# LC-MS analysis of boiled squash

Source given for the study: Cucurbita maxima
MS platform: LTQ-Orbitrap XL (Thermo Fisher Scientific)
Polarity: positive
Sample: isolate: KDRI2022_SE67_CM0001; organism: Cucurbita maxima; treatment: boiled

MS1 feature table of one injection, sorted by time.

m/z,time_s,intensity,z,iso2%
707.465,2861,2.9e5,-,-
235.188,2861,1.8e5,-,-
804.552,2861,6.2e4,-,-
146.980,2863,5.5e5,-,-
235.185,2863,4.1e5,1,-
235.186,2863,3.4e5,1,-
850.544,2863,3.0e5,-,-
724.491,2863,2.1e5,-,-
1110.625,2863,1.2e5,2,-
376.046,2863,1.1e5,1,-
224.186,2865,1.7e5,-,-
617.420,2865,6.6e4,-,-
376.027,2866,7.6e4,-,-
1111.628,2869,9.2e4,-,-
297.242,2871,7.6e4,1,-
343.148,2872,7.1e4,-,-
657.412,2875,1.9e5,1,10
1226.671,2875,1.2e5,-,-
235.171,2875,7.7e4,-,-
376.049,2878,1.0e5,-,-
235.168,2883,1.2e5,-,-
378.048,2883,7.6e4,1,18
283.263,2887,1.9e5,1,-
770.460,2887,1.3e5,1,-
1146.806,2887,6.6e4,-,-
235.175,2894,3.5e5,-,-
376.027,2894,1.0e5,-,-
544.337,2901,1.1e5,-,-
380.041,2901,1.0e5,-,-
877.482,2901,8.6e4,-,-
584.418,2901,6.6e4,1,-
636.424,2903,8.3e4,1,-
378.044,2904,2.6e5,-,-
376.045,2904,1.7e5,-,-
376.030,2906,1.2e5,-,-
235.176,2909,4.2e5,-,-
235.176,2909,2.9e5,-,-
309.984,2918,6.5e4,-,-
235.171,2920,1.7e5,1,-
378.048,2920,1.2e5,1,-
338.342,2920,1.1e5,-,-
236.188,2920,9.6e4,-,-
1228.175,2920,6.9e4,-,-
118.086,2920,6.3e4,-,-
226.159,2921,2.7e5,1,-
1072.891,2924,1.6e5,1,-
1073.225,2926,7.3e4,-,-
1073.558,2927,6.5e4,-,-
1072.222,2927,6.4e4,3,-
235.169,2935,1.3e5,-,-
565.404,2935,1.3e5,1,-
235.191,2936,1.3e5,-,-
235.185,2939,3.6e5,-,-
376.047,2939,1.2e5,-,-
235.196,2942,8.2e4,-,-
658.407,2942,6.0e4,-,-
236.178,2945,2.6e5,-,-
1227.173,2945,1.5e5,-,-
215.125,2945,7.9e4,-,-
102.128,2947,1.9e5,-,-
380.041,2947,1.0e5,-,-
106.050,2947,7.5e4,-,-
535.271,2947,6.0e4,-,-
774.565,2948,9.5e4,1,-
1145.803,2948,8.8e4,-,-
307.987,2948,6.1e4,-,-
600.418,2953,2.5e5,-,-
235.185,2955,4.1e5,-,-
235.175,2956,3.6e5,-,-
403.233,2958,3.8e5,1,-
376.027,2958,9.8e4,-,-
327.271,2961,2.0e5,-,-
235.175,2965,4.6e5,-,-
617.514,2965,6.0e4,1,-
1287.708,2971,1.6e5,1,34
1282.753,2971,7.3e4,-,-
959.571,2971,6.6e4,-,-
378.043,2973,1.5e5,-,-
324.290,2976,1.7e5,1,-
409.274,2976,8.6e4,1,-
228.232,2977,3.6e5,1,-
235.185,2977,3.5e5,-,-
378.023,2977,6.2e4,-,-
378.026,2977,6.0e4,-,-
527.183,2979,4.5e5,1,7
489.227,2979,2.4e5,1,-
864.258,2979,1.5e5,1,87
534.285,2979,1.3e5,1,-
1097.501,2979,1.3e5,1,28
723.400,2979,7.9e4,1,-
1153.790,2979,6.7e4,1,40
506.254,2980,2.7e5,1,-
235.193,2980,1.8e5,-,-
534.937,2980,8.6e4,-,-
1123.642,2980,8.4e4,-,-
512.416,2980,6.5e4,-,-
236.189,2982,6.5e4,-,-
235.162,2985,6.3e4,-,-
378.042,2989,2.1e5,-,-
730.450,2991,1.4e5,-,-
